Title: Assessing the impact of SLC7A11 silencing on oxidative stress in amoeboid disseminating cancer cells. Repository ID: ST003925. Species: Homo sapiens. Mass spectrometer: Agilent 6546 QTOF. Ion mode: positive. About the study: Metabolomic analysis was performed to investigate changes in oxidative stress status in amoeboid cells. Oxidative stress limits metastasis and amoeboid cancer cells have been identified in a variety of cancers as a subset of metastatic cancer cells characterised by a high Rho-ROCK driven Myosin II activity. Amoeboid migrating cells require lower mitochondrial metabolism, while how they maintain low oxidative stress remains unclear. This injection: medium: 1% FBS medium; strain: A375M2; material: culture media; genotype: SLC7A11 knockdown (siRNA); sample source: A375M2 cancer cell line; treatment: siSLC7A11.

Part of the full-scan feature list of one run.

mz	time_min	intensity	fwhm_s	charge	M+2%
1288.390	8.41	1.8e4	5	1	35
1047.233	8.41	1.7e4	5	1	-
1482.365	8.41	1.2e4	5	1	-
1000.311	8.41	1.2e4	6	1	25
1344.349	8.41	1.1e4	6	1	-
1328.376	8.41	1.0e4	5	-	-
141.047	8.41	9.8e3	9	-	-
440.150	8.41	7.5e3	9	-	-
418.624	8.41	6.5e3	7	3	-
418.651	8.41	5.9e3	8	-	-
259.094	8.43	3.3e4	8	1	-
135.054	8.43	2.9e4	7	-	-
185.036	8.43	2.6e4	9	1	-
853.259	8.43	2.3e4	6	1	20
187.052	8.43	2.0e4	9	1	-
293.081	8.43	1.9e4	8	1	-
418.396	8.43	1.5e4	7	-	-
266.093	8.43	1.3e4	9	-	-
129.065	8.43	1.3e4	12	-	-
418.470	8.43	1.2e4	7	3	-
835.251	8.43	1.1e4	6	-	-
418.417	8.43	1.1e4	10	2	-
418.448	8.43	1.0e4	7	3	-
1085.179	8.43	1.0e4	6	1	-
910.216	8.43	9.3e3	9	1	-
418.518	8.43	8.7e3	7	3	-
418.495	8.43	8.6e3	10	3	-
215.047	8.43	7.9e3	9	-	-
418.550	8.43	7.5e3	8	3	-
1069.212	8.43	7.0e3	6	-	-
1050.295	8.43	6.7e3	4	-	-
418.435	8.43	6.4e3	5	-	-
371.121	8.43	6.3e3	7	-	-
650.048	8.45	3.9e4	28	1	11
615.166	8.45	3.4e4	6	1	12
327.152	8.45	3.0e4	6	1	-
418.370	8.45	2.1e4	8	1	-
197.988	8.45	1.3e4	19	-	-
418.421	8.45	1.2e4	8	2	-
891.206	8.45	1.1e4	6	1	-
